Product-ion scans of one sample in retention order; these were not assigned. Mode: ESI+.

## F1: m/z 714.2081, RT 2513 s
(577.5690 100)
(375.2098 64)
(578.5876 55)
(393.2478 52)
(265.2009 35)
(154.9058 27)
(371.1251 27)
(210.9588 25)
(449.2572 25)
(303.3219 25)
(669.4542 23)
(355.0441 22)
(419.3654 20)
(401.2735 18)
(457.3230 18)
(475.3788 14)
(376.2622 14)
(394.2385 14)

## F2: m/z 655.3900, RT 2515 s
(195.0217 100)
(637.4788 79)
(638.4473 68)
(599.4206 65)
(371.3229 54)
(597.5029 52)
(341.3700 52)
(592.5848 41)
(595.5648 35)
(475.5711 34)
(610.5099 32)
(581.5283 29)
(297.3425 29)
(283.2764 29)
(579.4561 28)
(470.3400 27)
(413.3646 25)
(639.3373 25)

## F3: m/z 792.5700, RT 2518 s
(184.0719 100)
(575.5001 37)
(198.9732 21)
(607.5526 18)
(95.0852 9)
(121.1010 5)
(651.5390 5)
(465.2337 5)
(123.1163 4)
(746.7164 4)
(141.0205 4)
(771.6075 4)
(444.5450 4)
(231.1353 4)
(628.1381 3)
(248.2695 3)
(584.7463 3)
(92.8617 3)

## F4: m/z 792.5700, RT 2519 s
(607.5750 100)
(575.5212 51)
(651.6345 23)
(606.5795 17)
(774.6849 14)
(605.5822 14)
(437.2519 5)
(463.3949 4)
(775.6780 4)
(184.0048 3)
(465.2788 3)
(729.3346 3)
(732.5721 3)
(403.3531 3)
(385.3216 3)
(733.4608 3)
(401.2816 3)
(621.5837 2)

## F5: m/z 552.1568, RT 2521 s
(237.0528 100)
(503.1149 24)
(535.1710 21)
(534.5516 8)
(237.7769 5)
(239.2245 5)
(507.4905 4)
(533.6717 3)
(371.1264 2)

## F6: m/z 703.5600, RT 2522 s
(184.0620 100)
(185.0419 30)
(685.6469 19)
(186.0257 11)

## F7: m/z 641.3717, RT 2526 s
(194.9166 100)
(623.6185 53)
(624.6470 35)
(517.5385 31)
(581.5128 29)
(622.8083 29)
(456.4529 26)
(483.5052 17)
(583.3357 14)
(500.5812 13)
(311.3579 12)
(508.4534 11)
(353.3351 11)
(578.4137 11)
(632.2004 10)
(596.6451 10)
(341.3657 9)
(322.2914 8)

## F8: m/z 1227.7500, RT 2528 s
(1209.8949 100)
(1169.8726 36)
(1210.6835 28)
(955.7156 19)
(826.7877 19)
(667.4545 17)
(1140.7933 16)
(1057.9949 14)
(1197.5719 14)
(530.7449 13)
(1063.7090 13)
(887.5249 13)
(1051.8879 12)
(561.3775 12)
(610.3647 12)
(936.7661 12)
(1167.7949 11)
(881.5394 11)

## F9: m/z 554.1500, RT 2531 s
(237.0775 100)
(239.0743 52)
(238.0786 27)
(95.0849 7)
(255.2309 5)
(229.1970 4)
(527.3363 4)
(424.7971 4)
(412.7304 4)
(116.1077 3)
(384.2730 3)
(433.3030 3)
(214.0548 3)
(229.0813 3)

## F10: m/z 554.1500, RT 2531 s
(237.0389 100)
(239.0217 67)
(505.1293 42)
(537.1359 37)
(238.0383 33)
(536.5031 19)
(535.5742 10)
(491.4543 10)
(509.4429 9)
(255.2808 5)
(239.9479 5)
(508.5182 4)

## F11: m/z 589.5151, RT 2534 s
(589.5223 100)
(263.1891 31)
(319.3087 27)
(571.4859 14)
(253.2045 12)
(531.4552 11)
(515.4524 11)
(245.1583 6)
(149.1112 6)
(251.2662 6)
(533.6399 5)
(177.1907 5)
(175.2191 5)
(327.3587 4)
(163.0752 4)
(135.1111 4)
(265.2929 3)
(529.4236 3)

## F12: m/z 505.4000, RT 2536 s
(460.3459 100)
(487.4771 91)
(281.0909 74)
(283.0871 66)
(488.3707 44)
(282.0409 24)
(417.0710 23)
(459.3094 19)
(445.3496 19)
(447.4380 16)
(442.4395 15)
(469.4720 13)
(194.9558 12)
(343.1889 11)
(448.1826 10)
(479.7545 10)
(443.3787 10)
(489.8656 9)

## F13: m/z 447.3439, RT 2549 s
(289.0563 100)
(141.0706 55)
(307.1292 25)
(99.1113 12)
(148.9465 10)
(431.1208 2)

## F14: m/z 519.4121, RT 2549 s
(501.4195 100)
(500.4825 99)
(474.3765 22)
(502.4787 10)
(503.2268 9)
(473.5255 6)
(415.1787 6)
(483.4327 5)
(461.4605 5)
(281.1012 4)
(393.2779 4)
(290.1648 4)
(392.3883 4)
(280.2237 4)
(456.3807 3)
(237.1419 3)
(457.4673 3)
(421.6538 3)

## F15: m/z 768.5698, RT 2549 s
(551.4997 100)
(198.9729 39)
(313.2718 16)
(239.2355 9)
(184.0719 8)
(95.0851 5)
(109.1007 4)
(489.2560 3)
(511.2379 3)
(216.9831 3)
(123.1159 3)
(199.9759 2)

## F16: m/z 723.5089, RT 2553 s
(540.4711 100)
(664.4631 27)
(146.9809 14)
(184.0720 3)
(500.4761 3)
(518.4885 2)

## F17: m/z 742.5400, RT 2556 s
(184.0008 100)
(697.4595 64)
(601.5774 61)
(724.5349 34)
(683.4935 29)
(679.6287 11)
(644.7111 9)
(649.5527 9)
(725.5386 7)
(602.4753 7)
(684.6205 6)
(707.2631 4)
(465.2648 4)
(654.7688 4)
(502.4919 4)
(641.4747 4)
(539.3798 3)
(606.8971 3)

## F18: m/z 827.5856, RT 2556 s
(102.0545 100)
(184.0721 37)
(644.4684 13)
(279.2664 12)
(146.9810 10)
(643.4656 8)
(767.4729 6)
(324.2869 4)
(243.9945 4)
(95.0851 4)
(121.1005 3)
(109.1006 3)
(203.1788 3)
(119.0852 3)
(198.9725 3)
(135.1159 3)
(97.0643 3)
(185.0760 2)

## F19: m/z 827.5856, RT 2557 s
(583.5665 100)
(542.3358 32)
(782.5181 31)
(324.2933 29)
(768.6031 17)
(767.5784 16)
(361.2661 14)
(809.6429 10)
(496.3231 6)
(584.1723 3)
(642.6211 3)
(269.2702 3)
(769.6340 2)
(644.6049 2)
(764.6827 2)

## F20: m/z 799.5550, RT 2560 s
(614.5781 100)
(781.5049 97)
(552.5542 83)
(607.6836 58)
(184.0079 40)
(743.6251 36)
(740.5502 33)
(741.5682 31)
(462.3548 20)
(461.2953 20)
(627.5500 19)
(739.3976 18)
(613.5333 18)
(581.4659 17)
(463.2691 15)
(763.6010 14)
(782.7383 13)
(551.5827 11)

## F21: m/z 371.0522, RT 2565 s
(329.0127 100)
(355.0847 60)
(195.0103 24)
(353.1212 24)
(259.1457 22)
(294.9931 10)
(311.0076 9)
(147.0322 8)
(128.9837 7)
(241.2316 7)
(325.2382 5)
(268.9720 3)
(268.3370 3)
(313.1349 3)
(160.9705 2)
(252.9991 2)
(203.0343 2)
(354.2021 2)

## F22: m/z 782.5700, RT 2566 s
(583.5265 100)
(184.0230 81)
(641.5991 55)
(764.6449 55)
(782.5817 17)
(681.5942 14)
(723.5587 12)
(185.1362 11)
(509.5667 10)
(551.6359 9)
(601.5558 8)
(663.5748 8)
(491.5151 7)
(565.5499 7)
(610.6083 7)
(670.6018 6)
(737.5673 6)
(597.5039 6)

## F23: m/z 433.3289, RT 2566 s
(98.9837 100)
(149.0225 37)
(210.9487 17)
(208.9519 12)
(238.9981 2)
(320.9141 2)
(123.0806 2)

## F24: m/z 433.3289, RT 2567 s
(275.0711 100)
(289.0762 89)
(141.0566 66)
(127.0480 52)
(320.9080 48)
(322.9458 30)
(307.1594 24)
(293.1370 23)
(415.2773 22)
(149.0038 15)
(99.0717 13)
(210.9619 6)
(318.9368 5)
(322.0188 5)
(388.2250 4)
(416.2289 4)
(397.2018 4)
(370.2835 4)

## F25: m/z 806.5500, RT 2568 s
(184.0185 100)
(589.5798 36)
(184.9824 24)
(665.6707 10)
(788.7113 7)
(422.2808 6)
(621.6410 5)
(186.0546 5)
(221.9883 3)
(195.0553 3)
(701.5703 2)
(704.6019 2)

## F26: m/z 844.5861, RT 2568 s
(184.0721 100)
(122.0805 27)
(219.1729 19)
(627.5301 10)
(264.2685 9)
(408.2107 8)
(237.0612 6)
(207.9958 6)
(471.1679 6)
(826.5478 5)
(282.7033 4)
(626.5967 4)
(287.1029 4)
(556.9494 4)
(104.0708 4)
(283.7846 4)
(705.8375 4)
(250.8557 4)

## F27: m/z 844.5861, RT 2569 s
(659.6728 100)
(627.6808 75)
(551.6233 34)
(826.6680 32)
(763.6035 24)
(784.5150 19)
(620.5135 15)
(626.5460 14)
(785.5938 13)
(781.7483 13)
(184.0450 8)
(548.4330 7)
(770.5106 7)
(703.6501 7)
(812.6859 6)
(757.5576 5)
(827.8065 5)
(786.6274 5)

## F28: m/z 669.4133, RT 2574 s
(651.4750 100)
(624.4955 90)
(611.4414 89)
(571.5032 80)
(613.2780 71)
(564.1843 69)
(432.0818 46)
(544.4796 41)
(606.6251 40)
(484.2624 34)
(623.5040 25)
(545.5026 25)
(650.4156 24)
(563.0543 23)
(652.4798 22)
(369.4558 22)
(460.3394 22)
(504.4611 21)

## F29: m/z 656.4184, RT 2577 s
(499.2366 100)
(555.2987 67)
(611.3607 15)
(443.1740 5)

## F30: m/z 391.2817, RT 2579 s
(279.0916 100)
(148.9408 96)
(113.0788 33)
(261.0753 22)
(166.9666 20)
(373.3240 10)
(260.2852 3)

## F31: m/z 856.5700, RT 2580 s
(183.9957 100)
(671.4912 51)
(184.9713 24)
(769.6027 12)
(186.0399 8)
(838.5481 6)
(570.3206 3)
(758.6389 3)
(569.4130 3)
(639.4395 2)

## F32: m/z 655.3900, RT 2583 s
(194.9656 100)
(592.5714 88)
(637.6744 88)
(638.5272 63)
(371.4268 32)
(599.4323 31)
(610.6310 30)
(581.5019 19)
(574.5234 18)
(311.2069 18)
(423.3828 18)
(611.5606 17)
(523.3681 17)
(609.5645 17)
(470.4554 16)
(315.2778 14)
(215.2090 14)
(341.3156 14)

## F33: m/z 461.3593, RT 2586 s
(289.0846 100)
(303.1800 83)
(141.0853 60)
(155.0896 56)
(99.0865 29)
(307.1439 27)
(85.0967 21)
(321.1842 19)
(113.1400 8)
(148.9887 7)
(443.3613 3)

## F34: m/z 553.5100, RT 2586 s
(240.2149 100)
(239.2094 99)
(241.2286 14)
(123.0631 13)
(222.1919 11)
(137.0534 10)
(221.2419 10)
(125.0490 7)
(151.1690 6)
(138.1520 5)
(124.0778 5)
(165.2096 5)
(139.1603 4)
(166.2152 3)
(298.3610 3)
(152.1820 3)

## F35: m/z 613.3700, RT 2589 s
(501.2435 100)
(500.2401 49)
(557.3057 17)
(445.1808 15)
(444.1777 12)
(499.2368 6)
(556.3033 3)
(443.1746 2)

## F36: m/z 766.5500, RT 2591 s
(184.0721 100)
(198.9728 19)
(625.5117 3)
(511.2408 2)
(766.5519 2)

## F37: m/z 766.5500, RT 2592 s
(198.8903 100)
(184.0283 43)
(625.5629 43)
(511.2718 28)
(748.4808 27)
(749.4803 22)
(613.5927 19)
(643.6003 15)
(707.5590 13)
(594.5406 10)
(549.5279 9)
(703.6930 8)
(693.5488 7)
(685.5415 7)
(301.2832 7)
(489.2314 6)
(375.3482 5)
(623.6619 5)

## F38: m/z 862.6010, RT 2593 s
(677.5659 100)
(804.6099 32)
(844.6714 25)
(775.6113 16)
(655.6362 11)
(583.5952 10)
(764.6615 9)
(802.6244 8)
(520.6437 7)
(726.6569 7)
(786.3932 5)
(649.6541 4)
(538.6154 4)
(676.7185 4)
(826.6089 4)
(765.8055 3)
(551.8356 3)
(715.5563 3)

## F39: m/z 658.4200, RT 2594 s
(501.2430 100)
(500.2397 58)
(557.3052 56)
(556.3010 21)
(613.3672 13)
(499.2354 8)
(445.1801 5)
(444.1770 4)
(184.0720 4)
(612.3605 2)

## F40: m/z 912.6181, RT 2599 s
(652.6304 100)
(727.6553 39)
(651.5115 24)
(827.6461 22)
(894.5383 20)
(854.7872 18)
(895.5717 10)
(367.1713 9)
(368.4154 8)
(342.3972 7)
(614.6848 6)
(767.6235 6)
(825.6281 6)
(750.5402 6)
(341.3329 5)
(778.4164 5)
(650.6753 4)
(670.7715 4)

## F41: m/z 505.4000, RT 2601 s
(487.3657 100)
(460.4259 62)
(283.0647 40)
(488.4730 28)
(281.0916 20)
(417.1701 20)
(282.1346 15)
(445.4493 12)
(442.4268 12)
(459.4716 12)
(469.4942 10)
(406.3193 9)
(351.2696 7)
(429.4596 7)
(447.5091 7)
(424.2669 6)
(319.1664 5)
(401.1088 5)

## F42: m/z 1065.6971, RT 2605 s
(1047.8265 100)
(521.6084 34)
(264.2383 31)
(846.4026 24)
(1048.8000 18)
(809.8662 16)
(1037.9105 16)
(437.5334 14)
(711.8038 14)
(879.8324 13)
(760.3982 12)
(522.5797 12)
(633.5956 12)
(651.5105 11)
(399.4448 11)
(631.4639 10)
(1005.8575 10)
(1041.5770 10)

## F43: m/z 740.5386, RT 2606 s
(695.4943 100)
(740.5439 52)
(599.5420 18)
(722.5344 18)
(647.3927 15)
(642.5424 11)
(568.9431 9)
(184.0618 9)
(643.4905 9)
(684.4946 8)
(723.5800 8)
(639.5300 7)
(677.5282 6)
(666.6598 6)
(211.0279 6)
(597.6394 6)
(565.6263 5)
(621.4585 5)

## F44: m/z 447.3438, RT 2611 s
(289.0562 100)
(141.0250 60)
(307.1310 30)
(85.0884 14)
(99.0927 14)
(148.9592 7)
(431.1323 3)

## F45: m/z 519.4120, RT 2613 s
(501.4547 100)
(474.2331 71)
(456.2972 30)
(502.4338 29)
(281.1022 18)
(459.4823 17)
(415.1200 16)
(445.4057 14)
(503.2589 12)
(163.0824 10)
(420.3814 9)
(438.3937 8)
(447.3736 8)
(477.4925 8)
(311.2344 7)
(461.3940 6)
(393.2905 6)
(416.0900 6)

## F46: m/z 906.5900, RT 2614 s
(848.6548 100)
(429.0498 76)
(888.8492 54)
(341.0961 33)
(601.5818 32)
(889.8074 32)
(651.5559 26)
(721.5204 18)
(355.1568 18)
(872.7336 18)
(843.7214 18)
(287.0365 17)
(847.8440 17)
(846.6185 16)
(430.0695 14)
(871.9221 13)
(600.5973 12)
(577.4331 11)

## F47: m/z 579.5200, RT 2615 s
(266.2376 100)
(265.2563 75)
(240.2208 51)
(239.2374 46)
(267.2655 43)
(248.2374 27)
(322.3127 22)
(505.5729 22)
(247.2320 19)
(135.0493 13)
(504.5692 12)
(323.3250 12)
(321.3322 10)
(165.1761 9)
(151.1956 9)
(136.1174 9)
(137.0692 8)
(123.0868 8)

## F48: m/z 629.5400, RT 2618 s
(342.2666 100)
(341.3029 59)
(343.2521 53)
(270.1542 6)
(269.1628 5)
(344.2071 3)
(271.1636 3)
(204.1325 3)
(203.1105 3)
(396.3633 2)

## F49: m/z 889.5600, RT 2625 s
(629.5953 100)
(628.5840 31)
(627.6282 20)
(871.6963 11)
(704.6705 10)
(343.3369 6)
(344.2713 3)
(345.2959 3)
(342.3132 2)
(604.1255 2)
(270.2203 2)

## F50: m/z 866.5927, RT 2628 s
(681.5881 100)
(609.6089 59)
(258.1478 46)
(652.6697 38)
(848.7909 37)
(808.5896 29)
(803.4498 24)
(765.6627 22)
(577.6196 20)
(622.6083 15)
(821.6824 14)
(785.8193 14)
(651.7921 11)
(768.6998 11)
(712.7535 11)
(542.4963 10)
(848.0190 9)
(790.6533 9)

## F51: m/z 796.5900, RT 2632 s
(579.5223 100)
(578.5184 30)
(577.5154 15)
(184.0722 12)
(339.2873 11)
(625.5139 8)
(95.0851 6)
(340.2906 5)
(265.2510 5)
(314.2754 5)
(266.2543 4)
(109.1007 4)
(313.2719 4)
(239.2352 4)
(123.1161 3)
(341.2927 3)
(121.1006 3)
(97.1007 3)

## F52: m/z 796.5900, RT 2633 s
(579.5826 100)
(578.6488 33)
(625.5936 17)
(577.6515 16)
(580.3274 4)
(624.6072 3)

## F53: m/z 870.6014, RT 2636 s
(653.5941 100)
(577.5304 62)
(652.6087 22)
(852.6382 19)
(651.6798 10)
(810.6312 9)
(685.7555 8)
(812.6205 6)
(184.0238 6)
(825.7247 5)
(342.3504 4)
(578.5366 4)
(807.7485 4)
(626.7734 3)
(575.7030 2)
(811.8278 2)
(627.6176 2)
(853.6204 2)

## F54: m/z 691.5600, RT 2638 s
(184.0722 100)
(185.0759 26)
(186.0766 12)
(124.9991 6)

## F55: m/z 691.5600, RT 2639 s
(184.0416 100)
(185.0206 31)
(673.6411 17)
(185.9921 15)
(522.6887 2)

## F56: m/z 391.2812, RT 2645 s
(148.9759 100)
(279.1002 98)
(113.0817 32)
(167.0161 24)
(261.0554 24)
(373.3516 7)
(328.2169 2)
(279.9475 2)

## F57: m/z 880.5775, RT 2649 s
(822.6327 100)
(184.0420 66)
(636.7277 15)
(862.6335 6)
(835.7296 5)
(627.6627 4)
(793.6626 4)
(568.4088 4)
(652.6926 3)
(552.4714 3)
(577.5874 2)

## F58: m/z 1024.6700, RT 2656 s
(1006.8073 100)
(520.6434 23)
(862.8873 9)
(1007.8801 6)
(609.5804 6)
(867.9667 6)
(861.4042 6)
(481.4478 5)
(913.7024 5)
(309.3423 4)
(746.6560 4)
(627.7035 4)
(435.3489 4)
(538.6339 4)
(961.7316 4)
(677.8359 4)
(827.5294 4)
(448.0497 4)

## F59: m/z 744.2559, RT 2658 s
(429.0759 100)
(445.1354 37)
(667.1622 33)
(355.0260 26)
(681.2117 23)
(371.0784 22)
(183.9761 13)
(651.0963 8)
(519.1692 7)
(296.9743 6)
(280.9993 5)
(340.9422 5)
(684.6819 4)
(666.1178 4)
(726.6088 4)
(223.0902 3)
(429.9886 3)
(428.1837 2)

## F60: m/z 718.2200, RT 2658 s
(184.0721 100)
(185.0759 11)
(357.0669 9)
(577.4860 8)
(213.8149 8)
(589.0046 6)
(355.0648 6)
(361.0217 6)
(563.8657 5)
(475.9943 5)
(111.0363 5)
(228.9857 5)
(334.6528 5)
(536.1431 5)

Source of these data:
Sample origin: Mus musculus
MS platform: LTQ Orbitrap Velos
Preparation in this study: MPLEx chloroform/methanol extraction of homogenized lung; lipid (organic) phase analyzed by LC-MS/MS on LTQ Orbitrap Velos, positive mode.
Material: lung
Method: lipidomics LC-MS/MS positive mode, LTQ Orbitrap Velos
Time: 7 days
Project: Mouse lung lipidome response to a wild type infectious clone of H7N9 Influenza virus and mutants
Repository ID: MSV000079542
